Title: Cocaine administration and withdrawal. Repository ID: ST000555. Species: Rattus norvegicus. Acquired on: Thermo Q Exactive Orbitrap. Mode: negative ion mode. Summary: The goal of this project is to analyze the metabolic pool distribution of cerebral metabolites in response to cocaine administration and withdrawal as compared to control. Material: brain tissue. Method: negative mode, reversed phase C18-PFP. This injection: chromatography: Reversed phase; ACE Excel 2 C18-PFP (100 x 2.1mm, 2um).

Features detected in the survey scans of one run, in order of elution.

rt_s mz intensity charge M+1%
349 705.8 5.9e3 - -
349 568.0 5.6e3 - -
349 824.5 2.8e4 - -
349 382.8 1.9e4 - -
349 959.5 1.8e4 - -
349 793.5 1.6e4 - -
349 291.3 1.5e4 1 34
349 923.8 1.3e4 - -
349 687.5 1.1e4 - -
349 932.0 9.9e3 - -
349 938.3 9.8e3 - -
349 731.6 8.4e3 - -
349 981.3 6.2e3 1 98
349 934.5 5.6e3 - -
349 898.0 2.3e4 - -
349 253.3 2.2e4 - -
349 870.1 1.8e4 - -
349 443.5 1.4e4 - -
349 961.7 1.3e4 - -
349 985.6 1.3e4 - -
349 675.7 1.2e4 - -
349 689.2 1.1e4 - -
349 743.5 1.0e4 - -
349 907.8 9.7e3 - -
349 556.2 7.7e3 - -
349 867.5 7.5e3 - -
349 273.3 7.5e3 - -
349 709.1 7.4e3 - -
349 990.7 7.2e3 - -
349 441.3 7.2e3 - -
349 677.1 6.1e3 - -
349 524.5 5.4e3 - -
350 913.2 2.5e4 - -
350 820.8 1.8e4 - -
350 351.5 1.8e4 - -
350 880.4 1.6e4 - -
350 819.5 1.3e4 - -
350 829.7 1.2e4 - -
350 569.9 1.0e4 1 58
350 713.9 1.0e4 - -
